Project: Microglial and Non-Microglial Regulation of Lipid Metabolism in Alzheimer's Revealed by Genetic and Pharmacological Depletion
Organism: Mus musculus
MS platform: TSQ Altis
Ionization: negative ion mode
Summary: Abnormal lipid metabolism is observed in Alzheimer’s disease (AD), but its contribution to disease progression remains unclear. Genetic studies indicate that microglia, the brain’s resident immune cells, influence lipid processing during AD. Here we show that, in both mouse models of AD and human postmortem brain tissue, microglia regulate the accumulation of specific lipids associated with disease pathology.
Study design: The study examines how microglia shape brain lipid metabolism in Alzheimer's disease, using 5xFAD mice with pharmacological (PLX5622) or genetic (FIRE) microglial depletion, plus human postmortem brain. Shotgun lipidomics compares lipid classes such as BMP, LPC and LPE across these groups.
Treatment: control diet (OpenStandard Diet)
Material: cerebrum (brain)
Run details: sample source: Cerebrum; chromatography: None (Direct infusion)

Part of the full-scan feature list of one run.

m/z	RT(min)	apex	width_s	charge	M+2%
666.0	0.23	1.8e4	6	-	-
822.4	0.24	4.6e4	14	-	-
712.5	0.24	3.9e4	10	-	-
800.0	0.24	3.2e4	6	-	-
868.8	0.24	2.6e4	5	-	-
830.0	0.24	2.4e4	5	-	-
914.0	0.25	4.7e4	6	-	-
941.5	0.25	3.9e4	11	-	-
672.7	0.25	3.9e4	6	-	-
716.9	0.25	3.4e4	6	-	-
888.3	0.25	3.2e4	6	-	-
725.5	0.25	3.0e4	7	-	-
813.0	0.25	2.9e4	10	-	-
828.2	0.25	2.7e4	9	-	-
666.5	0.25	2.6e4	5	-	-
693.9	0.27	4.9e4	8	-	-
737.5	0.27	4.3e4	14	-	-
960.5	0.27	3.9e4	7	-	-
759.5	0.27	3.3e4	8	-	-
924.0	0.27	3.3e4	8	-	-
630.3	0.27	3.3e4	9	-	-
835.9	0.28	7.9e4	6	-	-
790.7	0.28	7.3e4	14	-	-
760.1	0.28	4.3e4	8	-	-
928.5	0.28	4.3e4	10	-	-
890.8	0.28	4.0e4	12	1	-
665.9	0.28	3.6e4	7	-	-
987.9	0.28	3.6e4	8	-	-
653.1	0.28	3.5e4	9	-	-
953.7	0.28	3.3e4	10	-	-
914.7	0.28	3.1e4	6	-	-
969.7	0.28	2.6e4	6	-	-
762.9	0.29	6.1e4	15	-	-
767.9	0.29	5.7e4	8	-	-
628.2	0.29	5.6e4	11	-	-
616.2	0.29	5.3e4	7	1	-
826.3	0.29	3.4e4	8	-	-
761.9	0.29	3.3e4	5	-	-
944.7	0.29	3.0e4	10	-	-
904.4	0.29	3.0e4	8	-	-
903.6	0.29	2.3e4	6	-	-
907.4	0.29	2.3e4	8	-	-
708.6	0.31	1.0e5	6	-	-
728.1	0.31	5.0e4	15	-	-
773.8	0.31	4.9e4	9	-	-
605.5	0.31	4.5e4	7	-	-
662.6	0.31	4.2e4	7	-	-
814.1	0.31	3.9e4	10	-	-
874.2	0.31	3.8e4	6	-	-
702.6	0.31	3.7e4	7	-	-
930.8	0.31	3.5e4	13	-	-
989.4	0.31	3.1e4	11	-	-
757.6	0.31	3.1e4	5	-	-
965.0	0.31	2.4e4	8	-	-
625.0	0.32	6.2e4	26	-	-
707.7	0.32	6.1e4	5	-	-
737.0	0.32	5.1e4	8	-	-
931.3	0.32	5.1e4	14	-	-
643.2	0.32	4.9e4	6	-	-
737.9	0.32	4.9e4	10	-	-
963.4	0.32	4.5e4	5	-	-
797.5	0.32	4.5e4	18	-	-
650.0	0.32	4.2e4	9	-	-
859.0	0.32	4.2e4	14	-	-
808.1	0.32	3.8e4	4	-	-
867.7	0.32	3.8e4	6	-	-
966.6	0.32	3.7e4	6	-	-
749.0	0.32	3.6e4	8	-	-
633.0	0.32	3.6e4	11	-	-
850.5	0.32	3.6e4	17	-	-
906.8	0.32	3.4e4	13	-	-
848.0	0.32	3.3e4	16	-	-
897.6	0.32	3.0e4	17	-	-
600.8	0.33	6.2e4	10	-	-
734.8	0.33	5.4e4	10	-	-
664.4	0.33	4.6e4	7	-	-
629.2	0.33	4.5e4	11	-	-
861.2	0.33	4.5e4	6	-	-
883.1	0.33	4.3e4	6	-	-
870.5	0.33	4.2e4	16	1	-
829.7	0.33	4.2e4	6	-	-
634.5	0.33	4.2e4	9	-	-
955.2	0.33	4.1e4	6	1	-
893.6	0.33	3.9e4	6	-	-
915.9	0.33	3.8e4	14	-	-
903.2	0.33	3.7e4	6	-	-
969.4	0.33	3.5e4	11	-	-
973.0	0.33	3.2e4	6	-	-
983.6	0.33	3.1e4	10	-	-
909.8	0.33	2.8e4	14	-	-
701.0	0.35	7.3e4	12	-	-
670.6	0.35	6.6e4	19	1	-
796.2	0.35	5.7e4	13	-	-
744.8	0.35	5.4e4	4	-	-
690.5	0.35	5.2e4	12	-	-
973.4	0.35	5.2e4	8	-	-
794.8	0.35	5.1e4	9	-	-
727.3	0.35	5.1e4	8	-	-
653.6	0.35	5.0e4	9	-	-
675.7	0.35	4.8e4	11	-	-
824.5	0.35	4.6e4	7	-	-
817.5	0.35	4.4e4	6	-	-
646.5	0.35	4.3e4	11	-	-
893.1	0.35	4.2e4	9	-	-
911.7	0.35	3.9e4	13	-	-
815.6	0.35	3.8e4	7	-	-
661.4	0.35	3.7e4	5	-	-
961.6	0.35	3.6e4	6	-	-
968.8	0.35	3.3e4	15	-	-
890.2	0.35	3.2e4	12	-	-
827.3	0.35	3.0e4	11	-	-
875.3	0.35	2.3e4	11	-	-
733.4	0.36	7.3e4	10	-	-
755.1	0.36	6.8e4	6	-	-
674.5	0.36	6.7e4	10	-	-
721.1	0.36	6.4e4	13	-	-
711.3	0.36	6.2e4	37	-	-
659.5	0.36	6.1e4	14	-	-
772.9	0.36	5.9e4	10	-	-
768.8	0.36	5.9e4	17	-	-
722.8	0.36	5.9e4	10	-	-
803.0	0.36	5.7e4	14	-	-
816.1	0.36	5.6e4	18	-	-
819.8	0.36	5.4e4	17	-	-
672.4	0.36	5.2e4	6	-	-
878.2	0.36	5.1e4	14	-	-
663.0	0.36	4.8e4	13	-	-
922.9	0.36	4.5e4	7	1	-
730.1	0.36	4.4e4	6	-	-
853.5	0.36	4.3e4	10	-	-
925.5	0.36	4.2e4	16	-	-
697.1	0.36	4.2e4	10	-	-
603.6	0.36	4.1e4	10	-	-
978.4	0.36	3.8e4	8	-	-
984.5	0.36	3.7e4	12	1	-
916.3	0.36	2.9e4	6	-	-
880.0	0.36	2.8e4	7	-	-
733.8	0.37	7.6e4	5	-	-
601.2	0.37	7.3e4	6	-	-
714.9	0.37	7.1e4	18	-	-
626.1	0.37	6.6e4	11	-	-
608.9	0.37	5.6e4	12	-	-
861.8	0.37	5.5e4	17	-	-
641.0	0.37	5.5e4	6	-	-
937.7	0.37	5.3e4	4	1	-
655.9	0.37	5.1e4	8	-	-
917.6	0.37	5.1e4	29	-	-
843.6	0.37	5.0e4	8	-	-
629.8	0.37	5.0e4	14	-	-
738.5	0.37	4.8e4	8	-	-
664.0	0.37	4.7e4	18	-	-
690.1	0.37	4.7e4	17	-	-
948.4	0.37	4.6e4	10	-	-
968.5	0.37	4.5e4	14	-	-
801.6	0.37	4.4e4	10	-	-
682.2	0.37	4.3e4	8	-	-
936.6	0.37	4.2e4	5	-	-
996.6	0.37	4.2e4	6	-	-
761.6	0.37	3.5e4	9	-	-
894.9	0.37	3.4e4	10	-	-
908.9	0.37	3.2e4	5	-	-
955.6	0.37	3.1e4	8	-	-
945.2	0.37	2.8e4	11	-	-
627.1	0.39	7.0e4	8	-	-
882.6	0.39	6.6e4	18	-	-
701.7	0.39	6.5e4	9	-	-
732.3	0.39	6.2e4	19	-	-
613.8	0.39	5.7e4	3	-	-
764.9	0.39	5.4e4	18	-	-
706.7	0.39	5.3e4	9	-	-
702.3	0.39	5.0e4	9	-	-
864.3	0.39	4.8e4	6	1	-
852.2	0.39	4.6e4	17	-	-
798.1	0.39	4.5e4	3	1	-
610.1	0.39	4.1e4	11	-	-
992.2	0.39	3.8e4	6	-	-
867.0	0.39	2.7e4	10	-	-
946.9	0.39	2.5e4	12	-	-
655.6	0.40	7.1e4	7	-	-
743.8	0.40	6.4e4	7	-	-
854.1	0.40	6.3e4	22	-	-
614.7	0.40	6.2e4	6	-	-
650.3	0.40	5.9e4	7	-	-
677.1	0.40	5.8e4	17	-	-
637.2	0.40	5.5e4	12	-	-
902.7	0.40	5.5e4	11	-	-
669.7	0.40	5.5e4	14	-	-
615.8	0.40	5.4e4	10	-	-
654.8	0.40	5.4e4	14	-	-
668.7	0.40	5.4e4	15	-	-
821.1	0.40	5.3e4	11	-	-
725.9	0.40	5.3e4	10	-	-
724.0	0.40	5.2e4	11	-	-
680.7	0.40	5.2e4	14	-	-
830.3	0.40	5.1e4	4	-	-
920.7	0.40	5.0e4	14	-	-
873.8	0.40	5.0e4	6	-	-
617.8	0.40	4.9e4	6	-	-
770.1	0.40	4.9e4	7	-	-
928.7	0.40	4.8e4	10	1	-
